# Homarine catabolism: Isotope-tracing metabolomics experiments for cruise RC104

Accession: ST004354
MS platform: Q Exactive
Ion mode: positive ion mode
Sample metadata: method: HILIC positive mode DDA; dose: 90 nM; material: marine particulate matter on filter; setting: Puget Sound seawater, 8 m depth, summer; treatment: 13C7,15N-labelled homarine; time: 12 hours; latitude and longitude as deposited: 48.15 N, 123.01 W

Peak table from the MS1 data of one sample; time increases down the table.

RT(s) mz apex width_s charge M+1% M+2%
1197 544.9375 7.3e3 30 - - -
1199 255.9621 1.2e4 136 - - -
1199 243.0162 9.1e3 16 - - -
1199 416.9776 9.1e3 128 - - -
1199 178.1225 7.0e3 84 - - -
1199 309.9535 6.8e3 10 - - -
1200 187.1262 8.3e3 20 - - -
1200 122.9700 6.7e3 17 - - -
1201 165.0638 4.1e4 20 - - -
1201 268.9768 7.8e3 107 - - -
1201 170.0963 7.3e3 19 - - -
1201 220.9899 7.2e3 10 - - -
1203 198.0091 3.8e4 26 - - -
1203 283.9537 7.6e3 27 - - -
1203 232.1144 7.5e3 19 - - -
1203 203.9554 7.3e3 16 - - -
1203 178.0824 7.2e3 23 - - -
1203 288.9998 7.2e3 10 - - -
1204 259.0204 9.1e3 100 - - -
1204 519.8884 7.1e3 16 - - -
1204 191.1640 6.8e3 24 - - -
1206 123.0152 8.7e3 114 - - -
1206 183.0805 6.9e3 31 - - -
1207 142.0480 1.7e4 19 - - -
1207 103.0869 1.4e4 25 - - -
1207 98.9845 7.3e3 27 - - -
1207 86.0799 7.3e3 46 - - -
1207 117.0660 7.2e3 60 - - -
1209 198.0092 3.2e4 10 - - -
1209 144.0309 1.1e4 45 - - -
1209 192.9539 9.2e3 238 - - -
1209 260.9971 8.1e3 16 - - -
1209 112.0952 7.5e3 36 - - -
1209 142.9961 7.4e3 18 - - -
1210 434.9291 9.5e3 178 - - -
1210 216.0051 7.7e3 44 - - -
1210 238.0346 6.8e3 21 - - -
1211 167.0126 7.9e3 44 - - -
1211 244.9343 7.9e3 51 - - -
1211 88.0220 7.1e3 31 - - -
1211 161.0500 6.7e3 17 - - -
1214 123.0314 2.4e4 33 - - -
1214 73.0848 1.6e4 61 - - -
1216 123.3941 1.3e4 26 - - -
1216 88.1125 7.8e3 145 - - -
1216 353.9806 7.6e3 44 - - -
1216 132.1019 7.0e3 14 - - -
1217 345.9155 8.2e3 55 - - -
1217 197.0167 7.9e3 7 - - -
1219 142.0479 1.5e4 11 - - -
1219 100.0509 8.5e3 58 - - -
1220 165.0638 4.2e4 14 - - -
1220 198.0092 2.8e4 11 - - -
1220 396.0927 1.1e4 20 - - -
1220 525.8927 1.0e4 48 - - -
1220 308.9899 1.0e4 34 - - -
1220 358.2008 8.5e3 17 - - -
1220 187.1262 8.0e3 28 - - -
1220 193.1334 7.8e3 46 - - -
1220 181.1626 7.5e3 18 - - -
1220 102.0134 7.3e3 14 - - -
1220 642.8867 6.8e3 25 - - -
1221 223.0963 2.1e4 292 - - -
1221 344.9550 1.0e4 115 - - -
1221 172.1159 9.4e3 142 - - -
1221 203.9555 8.3e3 18 - - -
1221 243.0163 7.4e3 61 - - -
1223 244.0235 9.8e3 43 - - -
1223 257.1526 9.2e3 114 - - -
1223 142.1226 6.8e3 33 - - -
1224 470.9378 6.9e3 25 - - -
1226 165.0638 3.7e4 13 - - -
1226 163.0752 1.0e4 67 - - -
1227 315.0034 7.4e3 64 - - -
1228 198.0089 3.4e4 6 - - -
1228 286.9851 9.0e3 26 - - -
1228 226.0529 6.7e3 37 - - -
1230 123.0489 2.4e4 13 - - -
1230 122.6881 1.5e4 90 - - -
1230 188.9232 7.9e3 7 - - -
1230 648.8841 7.5e3 10 - - -
1230 123.1168 6.7e3 18 - - -
1231 123.0552 9.9e3 27 - - -
1231 124.0968 8.5e3 53 - - -
1231 89.0795 8.0e3 72 - - -
1233 375.1156 1.1e4 21 - - -
1233 229.1988 8.0e3 20 - - -
1233 102.0133 7.0e3 11 - - -
1233 289.9839 7.0e3 43 - - -
1233 122.9697 6.9e3 41 - - -
1233 158.0964 6.7e3 13 - - -
1234 142.0479 1.6e4 14 - - -
1234 502.9141 1.1e4 88 - - -
1234 180.0727 1.0e4 18 - - -
1234 98.9845 7.7e3 33 - - -
1234 142.9962 7.2e3 27 - - -
1236 198.0092 2.9e4 14 - - -
1236 142.0037 1.0e4 184 - - -
1236 137.0559 1.0e4 42 - - -
1236 151.0963 7.3e3 13 - - -
1236 359.1381 7.0e3 23 - - -
1237 236.0738 1.9e4 48 - - -
1237 159.0303 1.6e4 95 - - -
1237 301.9860 1.4e4 14 - - -
1237 111.5410 1.1e4 47 - - -
1237 170.0963 1.0e4 33 - - -
1237 127.0866 9.7e3 85 - - -
1237 181.1626 7.5e3 10 - - -
1237 288.9998 7.4e3 16 - - -
1238 66.0345 1.0e4 128 - - -
1238 68.0501 9.7e3 148 - - -
1238 253.9521 8.0e3 72 - - -
1238 165.0507 7.1e3 37 - - -
1240 123.0150 1.0e4 46 - - -
1240 101.0794 7.8e3 13 - - -
1240 121.9731 7.4e3 33 - - -
1240 238.9505 7.1e3 28 - - -
1241 156.9825 2.4e4 43 - - -
1241 178.9626 9.3e3 46 - - -
1241 223.0500 8.9e3 125 - - -
1241 98.9887 7.5e3 38 - - -
1243 119.0397 4.4e4 51 - - -
1243 229.0720 1.1e4 140 - - -
1243 112.0508 9.9e3 71 - - -
1243 214.9019 7.7e3 33 - - -
1243 345.9154 7.3e3 26 - - -
1243 112.0952 7.2e3 30 - - -
1243 245.0196 6.8e3 10 - - -
1244 290.2684 9.2e3 6 - - -
1244 242.9955 7.6e3 27 - - -
1245 73.5323 3.7e4 58 - - -
1245 103.5510 7.1e3 16 - - -
1245 214.9710 6.8e3 16 - - -
1247 158.1650 1.1e4 21 - - -
1247 256.9754 7.4e3 30 - - -
1247 280.9985 7.1e3 63 - - -
1247 188.9232 6.9e3 27 - - -
1248 107.0858 9.2e3 74 - - -
1248 123.0549 7.4e3 17 - - -
1250 177.0545 2.0e4 211 - - -
1250 131.1179 8.1e3 71 - - -
1250 118.1227 7.5e3 72 - - -
1251 133.0971 1.0e4 37 - - -
1251 142.1226 7.4e3 17 - - -
1253 301.9871 1.8e4 11 - - -
1253 168.0502 1.1e4 141 - - -
1253 81.5211 9.9e3 54 - - -
1253 300.9652 9.0e3 71 - - -
1254 156.0767 1.1e4 58 - - -
1254 102.0133 8.9e3 41 - - -
1255 165.0638 4.1e4 14 - - -
1255 198.0091 3.3e4 33 - - -
1255 158.1539 1.1e4 43 - - -
1255 197.0168 8.1e3 36 - - -
1255 543.9406 7.7e3 18 - - -
1255 669.8649 7.0e3 17 - - -
1257 229.9496 1.2e4 9 - - -
1257 663.8605 8.1e3 165 - - -
1257 216.0052 7.7e3 50 - - -
1258 390.9392 1.1e4 95 - - -
1258 525.8926 8.3e3 21 - - -
1258 117.1024 7.7e3 26 - - -
1260 222.9523 1.2e4 102 - - -
1260 524.8962 8.1e3 181 - - -
1261 229.1989 8.0e3 19 - - -
1261 143.1542 6.7e3 27 - - -
1263 156.9825 2.1e4 11 - - -
1263 141.0064 9.3e3 93 - - -
1263 500.9478 7.4e3 21 - - -
1264 196.9752 9.2e3 103 - - -
1264 121.9731 8.0e3 23 - - -
1264 132.1019 7.5e3 17 - - -
1264 112.0871 7.2e3 24 - - -
1265 91.0295 1.4e4 113 - - -
1265 151.1117 6.9e3 21 - - -
1267 119.0397 4.0e4 24 - - -
1267 156.9825 2.2e4 14 - - -
1267 226.0530 8.0e3 20 - - -
1268 279.1588 1.4e4 121 - - -
1268 144.0309 9.8e3 64 - - -
1268 178.1225 8.2e3 63 - - -
1268 199.9959 6.8e3 7 - - -
1270 123.1168 8.2e3 21 - - -
1270 98.9845 6.9e3 27 - - -
1271 165.0638 4.4e4 13 - - -
1271 199.1885 7.0e3 26 - - -
1273 300.9652 7.6e3 24 - - -
1273 198.0007 6.9e3 19 - - -
1275 123.0550 7.7e3 34 - - -
1275 274.9976 7.3e3 31 - - -
1277 115.0589 1.3e4 23 - - -
1277 112.0952 7.4e3 20 - - -
1277 226.1587 7.4e3 37 - - -
1277 241.9987 7.0e3 11 - - -
1278 240.9854 1.0e4 310 - - -
1278 165.0508 8.8e3 41 - - -
1280 142.1226 8.0e3 46 - - -
1280 123.0656 8.0e3 10 - - -
1280 495.8827 7.0e3 8 - - -
1281 198.0092 3.0e4 11 - - -
